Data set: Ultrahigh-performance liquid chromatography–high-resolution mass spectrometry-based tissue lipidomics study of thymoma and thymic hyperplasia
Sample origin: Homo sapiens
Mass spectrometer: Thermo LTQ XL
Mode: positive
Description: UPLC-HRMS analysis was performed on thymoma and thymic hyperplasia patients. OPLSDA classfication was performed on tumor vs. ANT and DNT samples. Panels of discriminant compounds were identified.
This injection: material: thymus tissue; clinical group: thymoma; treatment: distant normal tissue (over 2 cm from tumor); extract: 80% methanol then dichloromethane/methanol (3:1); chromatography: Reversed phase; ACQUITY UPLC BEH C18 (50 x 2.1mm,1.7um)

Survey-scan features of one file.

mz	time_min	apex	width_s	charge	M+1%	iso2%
754.535	5.17	1.5e4	9	1	45	9
989.680	5.17	1.1e4	15	2	101	-
116.143	5.26	4.2e4	175	-	-	-
704.520	5.26	8.3e3	33	-	-	-
848.657	5.26	8.3e3	20	1	46	-
967.668	5.28	1.3e4	15	2	105	-
754.558	5.32	7.6e3	8	1	57	-
945.656	5.37	1.4e4	16	2	109	-
196.154	5.37	6.3e3	49	-	-	-
540.496	5.37	4.8e3	14	-	-	-
369.351	5.41	5.6e4	4	1	15	-
1170.744	5.41	1.6e4	6	1	67	-
900.555	5.41	5.7e3	12	1	50	-
923.642	5.43	9.6e3	22	2	112	-
856.582	5.43	8.6e3	9	-	-	-
488.392	5.43	6.7e3	32	-	-	-
860.563	5.43	5.4e3	9	1	62	-
802.594	5.44	5.9e4	15	1	39	21
795.563	5.44	4.7e4	12	1	39	10
826.593	5.44	3.8e4	8	1	43	15
324.216	5.44	3.3e4	85	-	-	-
774.560	5.44	1.4e4	11	1	46	-
829.676	5.44	8.4e3	10	1	50	-
745.546	5.44	6.2e3	11	1	47	-
514.290	5.44	6.2e3	9	1	26	-
821.577	5.44	6.1e3	16	1	47	-
198.702	5.44	5.4e3	16	-	-	-
672.538	5.44	5.0e3	7	-	-	-
788.520	5.46	2.6e4	12	-	-	-
490.290	5.46	1.4e4	9	1	22	-
800.577	5.46	1.2e4	13	1	53	-
727.572	5.46	9.4e3	7	-	-	-
808.509	5.48	9.0e3	14	1	58	-
510.486	5.48	8.7e3	7	1	50	-
406.916	5.48	7.3e3	12	-	-	-
338.341	5.50	1.9e4	10	1	20	-
221.060	5.50	1.8e4	20	-	-	-
806.606	5.50	9.8e3	12	1	46	-
782.529	5.50	7.8e3	6	1	39	-
518.913	5.50	6.6e3	7	-	-	-
650.533	5.50	5.3e3	10	1	44	-
267.982	5.51	2.6e4	10	-	-	-
384.934	5.51	2.4e4	10	-	-	-
122.080	5.51	1.3e4	9	-	-	-
789.523	5.51	1.0e4	12	-	-	-
305.078	5.51	7.4e3	5	-	-	-
792.550	5.51	7.1e3	8	1	59	-
806.527	5.51	6.6e3	12	1	48	-
198.704	5.51	6.3e3	22	-	-	-
105.042	5.51	5.5e3	10	-	-	-
194.060	5.51	5.4e3	34	-	-	-
677.557	5.53	3.9e4	11	1	39	-
356.939	5.53	9.6e3	9	-	-	-
196.821	5.53	9.5e3	24	-	-	-
766.535	5.53	8.5e3	12	1	63	-
223.148	5.53	8.5e3	25	-	-	-
294.982	5.53	8.2e3	15	-	-	-
272.937	5.53	7.5e3	12	-	-	-
318.942	5.53	7.2e3	7	-	-	-
150.112	5.53	6.5e3	34	-	-	-
494.563	5.53	6.4e3	12	1	37	-
502.314	5.53	4.9e3	27	-	-	-
265.008	5.55	1.7e4	11	-	-	-
487.038	5.55	1.6e4	8	1	11	-
283.018	5.55	1.1e4	11	-	-	-
379.000	5.55	1.1e4	12	-	-	-
307.054	5.55	8.2e3	6	-	-	-
273.493	5.55	6.5e3	11	-	-	-
384.346	5.56	5.6e4	19	1	20	-
790.556	5.56	9.8e3	23	1	53	-
224.956	5.56	8.6e3	8	-	-	-
584.559	5.58	6.7e4	8	1	24	6
238.094	5.58	9.6e3	73	-	-	-
251.143	5.58	9.1e3	65	-	-	-
113.107	5.60	5.2e4	72	-	-	-
832.582	5.60	3.5e4	8	1	40	12
103.122	5.60	2.6e4	173	-	-	-
827.660	5.60	2.3e4	9	1	51	-
738.504	5.60	6.1e3	11	1	60	-
924.646	5.60	6.0e3	21	2	58	-
762.563	5.61	5.3e3	5	-	-	-
703.572	5.63	1.9e4	8	1	32	-
784.546	5.63	1.1e4	14	1	55	-
325.219	5.63	5.5e3	27	-	-	-
760.545	5.65	5.4e3	13	-	-	-
901.630	5.67	1.1e4	13	2	92	-
836.562	5.70	7.8e3	10	1	57	-
369.351	5.72	7.2e4	7	1	19	-
466.533	5.72	2.0e4	8	1	28	-
386.377	5.72	5.4e3	13	-	-	-
721.583	5.75	3.2e4	7	1	33	9
689.530	5.75	5.4e3	12	-	-	-
759.519	5.77	5.5e3	8	-	-	-
205.085	5.77	4.9e3	88	-	-	-
470.418	5.77	4.8e3	88	1	36	-
556.564	5.79	3.8e4	7	1	25	-
692.519	5.79	7.9e3	11	1	30	-
100.287	5.79	4.8e3	5	-	-	-
138.054	5.81	1.3e4	24	-	-	-
879.617	5.81	1.1e4	16	2	108	-
782.600	5.86	7.4e3	8	1	50	-
540.582	5.88	6.0e3	12	-	-	-
174.160	5.90	7.8e4	12	-	-	-
715.572	5.90	5.4e3	12	1	42	-
832.582	5.91	2.0e4	12	1	49	-
541.549	5.91	1.3e4	10	-	-	-
196.823	5.91	8.5e3	16	-	-	-
826.592	5.91	7.8e3	12	-	-	-
135.135	5.91	6.0e3	10	-	-	-
198.703	5.91	5.7e3	8	-	-	-
784.508	5.91	5.6e3	14	1	40	-
718.534	5.91	4.7e3	19	1	58	-
764.520	5.93	4.1e4	9	1	46	10
541.556	5.93	1.6e4	10	-	-	-
541.514	5.93	1.0e4	9	-	-	-
857.603	5.93	8.5e3	21	2	106	-
824.576	5.93	6.1e3	9	1	45	-
768.550	5.95	1.2e4	13	1	47	19
540.484	5.95	6.2e3	9	-	-	-
540.475	5.95	6.1e3	10	1	37	-
145.169	5.96	8.0e4	12	-	-	-
540.514	5.96	2.7e4	13	1	57	-
540.557	5.96	2.3e4	9	1	37	-
566.548	5.96	2.0e4	12	1	39	-
540.506	5.96	1.6e4	12	1	36	-
540.574	5.96	8.9e3	8	1	36	-
852.557	5.98	2.9e4	11	1	47	-
858.607	5.98	4.7e3	21	-	-	-
606.558	6.00	8.0e3	9	1	53	-
836.091	6.02	6.0e3	23	-	-	-
540.494	6.02	4.7e3	4	-	-	-
652.446	6.04	6.1e3	10	1	46	-
174.160	6.05	7.9e4	5	-	-	-
738.503	6.05	5.5e3	10	1	45	-
719.568	6.09	4.3e4	10	1	33	6
214.089	6.09	9.5e3	66	-	-	-
835.589	6.09	8.2e3	18	1	45	-
654.564	6.09	4.9e3	14	-	-	-
878.573	6.11	6.4e4	11	1	43	10
540.156	6.11	7.3e3	12	1	31	-
822.596	6.12	5.8e3	11	1	50	-
240.268	6.16	7.5e4	10	1	8	-
631.493	6.16	1.8e4	9	1	32	8
661.641	6.16	6.8e3	59	-	-	-
586.436	6.16	5.1e3	10	1	53	-
760.511	6.18	5.3e4	13	1	36	6
283.299	6.18	2.2e4	8	1	12	-
241.252	6.18	1.8e4	9	1	12	-
494.491	6.18	6.8e3	9	-	-	-
632.606	6.18	4.8e3	34	-	-	-
740.521	6.21	4.9e4	11	1	35	6
196.826	6.21	5.9e3	4	-	-	-
266.284	6.23	1.0e4	9	1	15	-
730.535	6.23	8.2e3	21	-	-	-
572.487	6.25	8.3e4	10	1	26	4
544.455	6.25	3.7e4	15	1	24	5
680.579	6.25	7.9e3	14	-	-	-
813.576	6.27	4.9e3	18	2	121	-
714.504	6.29	1.1e4	10	1	40	-
809.570	6.31	6.7e3	10	-	-	-
1024.674	6.34	2.2e4	10	1	52	17
150.112	6.34	8.4e3	36	-	-	-
770.567	6.38	1.9e4	12	1	45	10
136.061	6.38	8.5e3	31	-	-	-
660.638	6.40	1.6e4	67	-	-	-
858.597	6.40	1.3e4	12	1	57	14
582.507	6.40	5.8e3	11	1	43	-
145.169	6.41	8.1e4	19	-	-	-
494.563	6.41	5.7e3	48	-	-	-
113.107	6.43	4.7e4	25	-	-	-
792.587	6.43	1.2e4	9	1	43	-
708.508	6.45	5.7e3	17	1	51	-
196.821	6.47	5.9e3	9	-	-	-
602.564	6.51	1.2e4	10	1	47	-
510.486	6.52	6.5e4	6	1	16	-
555.545	6.52	9.8e3	6	1	35	-
773.536	6.58	8.3e4	14	-	-	-
703.515	6.58	4.2e4	12	1	41	12
841.520	6.58	1.1e4	16	-	-	-
907.529	6.58	6.0e3	9	-	-	-
703.466	6.59	1.9e4	10	1	41	23
706.594	6.59	1.7e4	11	1	29	-
703.735	6.59	1.5e4	10	1	18	-
703.385	6.59	1.2e4	12	3	99	-
703.364	6.59	1.1e4	8	2	67	-
704.390	6.59	8.3e3	13	-	-	-
708.555	6.59	7.8e3	11	-	-	-
703.941	6.59	7.5e3	11	2	80	-
704.661	6.59	6.9e3	9	-	-	-
703.198	6.59	6.4e3	10	1	62	-
775.541	6.59	6.4e3	14	-	-	-
722.544	6.59	6.0e3	11	2	114	-
703.213	6.59	5.6e3	6	-	-	-
890.573	6.59	5.3e3	13	1	44	-
704.247	6.59	5.0e3	7	2	55	-
703.254	6.59	4.9e3	9	-	-	-
813.527	6.59	4.9e3	14	-	-	-
704.415	6.61	6.9e3	15	1	56	-
703.326	6.61	6.6e3	11	2	101	-
703.283	6.61	6.5e3	8	2	140	-
703.311	6.61	6.1e3	14	2	125	-
704.081	6.61	5.5e3	11	3	97	-
703.222	6.61	5.2e3	5	-	-	-
704.032	6.61	5.0e3	15	3	150	-
715.549	6.62	3.4e4	12	2	97	-
1066.832	6.62	2.0e4	9	2	116	-
175.896	6.62	2.0e4	15	2	12	-
704.620	6.62	1.6e4	5	-	-	-
703.305	6.62	1.0e4	8	2	87	-
176.021	6.62	9.8e3	10	-	-	-
198.712	6.62	8.1e3	13	-	-	-
176.146	6.62	8.1e3	16	-	-	-
703.808	6.62	8.1e3	9	2	60	-
184.073	6.62	6.7e3	14	-	-	-
703.340	6.62	6.2e3	7	2	138	-
703.231	6.62	6.0e3	10	-	-	-
703.247	6.62	5.6e3	11	-	-	-
704.857	6.62	5.1e3	9	-	-	-
705.373	6.62	5.0e3	13	-	-	-
725.553	6.64	7.7e4	13	1	37	9
704.632	6.64	1.7e4	13	1	30	-
704.518	6.64	1.4e4	8	-	-	-
685.563	6.64	1.4e4	10	1	36	-
741.527	6.64	9.2e3	11	1	35	-
703.348	6.64	8.9e3	11	3	173	-
703.869	6.64	8.0e3	8	-	-	-
703.333	6.64	6.5e3	14	2	102	-
703.883	6.64	6.3e3	13	2	113	-
704.126	6.64	6.3e3	8	3	108	-
703.275	6.64	6.0e3	7	2	102	-
703.989	6.64	5.9e3	5	3	75	-
703.289	6.64	5.7e3	13	2	107	-
703.240	6.64	5.3e3	11	-	-	-
703.964	6.64	5.3e3	8	2	128	-
704.001	6.64	5.1e3	9	3	88	-
703.524	6.66	3.8e4	13	1	47	-
774.538	6.66	3.3e4	15	-	-	-
704.527	6.66	1.9e4	12	-	-	-
703.849	6.66	1.0e4	13	2	44	-
776.576	6.66	1.0e4	9	1	31	-
703.431	6.66	9.7e3	14	3	102	-
273.493	6.66	8.6e3	13	-	-	-
703.318	6.66	7.4e3	9	2	120	-
766.570	6.66	6.8e3	10	1	58	-
794.836	6.66	5.8e3	14	-	-	-
703.262	6.66	5.3e3	7	-	-	-
708.540	6.67	5.3e4	13	1	14	-
703.630	6.67	4.3e4	12	1	42	12
703.619	6.67	4.1e4	15	1	45	12
703.438	6.67	1.4e4	11	1	46	26
703.704	6.67	1.3e4	11	1	33	-
907.513	6.67	1.1e4	16	1	50	-
703.401	6.67	8.6e3	10	2	58	-
703.299	6.67	6.6e3	13	2	138	-
704.598	6.69	6.5e4	12	1	17	-
704.552	6.69	5.3e4	11	-	-	-
703.726	6.69	1.0e4	14	-	-	-
786.524	6.69	1.0e4	40	1	74	-
706.516	6.69	8.4e3	11	-	-	-
745.540	6.69	5.4e3	14	-	-	-
196.817	6.70	1.2e4	15	-	-	-
862.622	6.72	8.2e4	10	1	42	10
728.516	6.72	4.9e3	13	-	-	-
581.560	6.74	2.7e4	10	1	34	-
769.593	6.75	6.3e3	10	-	-	-
790.551	6.77	5.0e3	8	-	-	-
755.049	6.79	9.1e3	10	2	86	-
782.390	6.79	8.2e3	11	3	86	-
783.701	6.79	5.7e3	12	-	-	-
721.582	6.79	5.1e3	9	-	-	-
518.493	6.79	4.8e3	7	-	-	-
783.600	6.80	3.3e4	10	1	28	-
783.535	6.80	2.6e4	11	1	28	-
195.645	6.80	1.4e4	13	2	17	-
783.620	6.80	1.4e4	11	1	28	-
768.589	6.80	9.0e3	18	-	-	-
198.713	6.80	7.4e3	6	-	-	-
794.841	6.80	5.9e3	5	-	-	-
766.573	6.80	4.9e3	16	-	-	-
518.488	6.80	4.8e3	7	-	-	-
783.461	6.82	6.9e3	6	-	-	-
790.534	6.83	5.3e4	11	1	37	11
898.534	6.83	1.6e4	10	1	52	-
754.535	6.83	8.5e3	18	-	-	-
195.895	6.83	6.6e3	13	-	-	-
938.527	6.83	5.8e3	8	-	-	-
429.248	6.83	5.4e3	8	-	-	-
966.523	6.83	4.8e3	13	-	-	-
804.548	6.85	3.2e4	11	1	38	10
782.490	6.85	1.4e4	14	1	68	-
732.526	6.85	1.2e4	22	-	-	-
732.516	6.85	7.6e3	10	-	-	-
782.379	6.85	6.7e3	9	3	117	-
554.549	6.85	5.4e3	6	-	-	-
782.335	6.85	5.3e3	10	2	81	-
782.635	6.87	1.7e4	15	1	55	18
782.465	6.87	9.4e3	14	1	56	-
782.442	6.87	8.9e3	13	3	79	-
782.892	6.87	5.0e3	6	-	-	-
782.661	6.88	1.4e4	12	1	54	-
782.473	6.88	1.2e4	11	1	43	-
782.457	6.90	1.1e4	13	-	-	-
732.590	6.92	1.0e4	9	-	-	-
732.576	6.92	8.4e3	11	-	-	-
783.507	6.92	5.7e3	7	1	43	-
792.570	6.92	5.0e3	17	1	48	-
661.642	6.92	4.7e3	8	-	-	-
661.526	6.93	8.0e3	11	1	34	-
830.563	6.95	7.1e3	14	-	-	-
773.578	6.95	6.6e3	27	-	-	-
228.149	6.95	5.1e3	13	-	-	-
808.654	6.95	4.9e3	10	-	-	-
104.106	6.97	1.3e4	14	-	-	-
302.305	6.97	9.6e3	15	-	-	-
100.075	6.97	5.3e3	7	-	-	-
904.587	6.97	5.0e3	10	-	-	-
429.404	6.98	5.4e4	15	1	16	-
530.346	6.98	1.1e4	13	-	-	-
324.216	6.98	1.1e4	12	1	25	-
928.587	6.98	9.0e3	10	1	56	-
962.762	6.98	4.7e3	12	1	78	-
436.341	7.00	3.9e4	13	1	20	-
117.138	7.00	2.6e4	17	-	-	-
708.509	7.00	1.7e4	12	1	46	-
103.122	7.00	1.3e4	11	-	-	-
168.123	7.00	1.0e4	12	-	-	-
221.060	7.00	7.6e3	19	-	-	-
460.267	7.00	6.2e3	14	-	-	-
568.563	7.00	5.2e3	14	-	-	-
572.486	7.02	6.2e3	12	1	52	-
196.817	7.12	1.9e4	15	-	-	-
758.266	7.12	1.6e4	11	2	137	-
758.994	7.12	1.0e4	5	-	-	-
759.204	7.12	7.4e3	12	-	-	-
759.941	7.12	6.3e3	7	2	99	-
760.706	7.12	5.3e3	10	-	-	-
758.653	7.13	4.8e4	12	1	50	22
758.480	7.13	4.7e4	4	1	76	17
758.455	7.13	3.4e4	13	1	44	23
758.758	7.13	2.5e4	13	1	42	-
758.371	7.13	2.0e4	12	2	72	-
758.788	7.13	1.7e4	15	-	-	-
758.345	7.13	1.6e4	10	1	65	37
758.808	7.13	1.6e4	6	2	65	-
758.870	7.13	1.5e4	7	2	81	-
758.314	7.13	1.4e4	15	2	94	-
1159.335	7.13	1.2e4	8	-	-	-
759.002	7.13	9.9e3	9	-	-	-
758.924	7.13	7.9e3	9	-	-	-
758.218	7.13	7.7e3	6	-	-	-
196.740	7.13	5.9e3	8	-	-	-
761.217	7.13	5.8e3	10	-	-	-
760.413	7.13	5.8e3	9	2	124	-
760.137	7.13	5.1e3	12	3	156	-
874.535	7.15	3.6e4	16	1	59	-
759.653	7.15	2.6e4	12	1	37	-
196.822	7.15	1.9e4	4	-	-	-
198.708	7.15	1.6e4	6	-	-	-
759.016	7.15	1.1e4	13	3	94	-
429.266	7.15	1.0e4	7	-	-	-
760.793	7.15	1.0e4	10	-	-	-
759.173	7.15	8.5e3	16	-	-	-
759.182	7.15	8.2e3	10	-	-	-
777.538	7.15	7.3e3	12	2	90	-
198.713	7.15	6.8e3	15	-	-	-
1159.831	7.15	6.4e3	7	-	-	-
757.969	7.15	5.9e3	5	-	-	-
757.668	7.15	5.2e3	6	-	-	-
168.462	7.16	3.3e4	6	-	-	-
196.819	7.16	2.6e4	12	-	-	-
198.710	7.16	1.6e4	6	-	-	-
758.251	7.16	1.5e4	13	1	44	41
846.540	7.16	1.5e4	16	1	66	-
796.521	7.16	1.5e4	11	1	42	-
794.049	7.16	1.4e4	12	2	55	-
758.898	7.16	1.3e4	12	2	89	-
1173.351	7.16	1.3e4	5	-	-	-
758.189	7.16	1.2e4	12	1	45	65
758.968	7.16	1.2e4	11	3	86	-
757.572	7.16	1.2e4	13	-	-	-
759.398	7.16	1.1e4	12	3	126	-
759.043	7.16	9.6e3	14	3	113	-
759.270	7.16	9.5e3	7	1	66	-
914.528	7.16	9.2e3	18	-	-	-
758.172	7.16	9.1e3	9	-	-	-
752.540	7.16	7.7e3	11	-	-	-
1142.249	7.16	6.3e3	10	-	-	-
398.760	7.16	6.3e3	10	-	-	-
888.589	7.16	6.0e3	13	-	-	-
842.521	7.16	6.0e3	13	-	-	-
812.539	7.16	5.2e3	17	-	-	-
151.061	7.16	5.2e3	34	-	-	-
189.770	7.18	2.3e4	13	-	-	-
189.895	7.18	1.8e4	15	-	-	-
273.493	7.18	1.7e4	12	-	-	-
1172.328	7.18	1.7e4	7	2	121	-
769.556	7.18	1.6e4	13	2	138	-
758.946	7.18	1.5e4	11	2	102	-
758.201	7.18	1.4e4	10	1	61	56
758.298	7.18	1.4e4	11	2	124	-
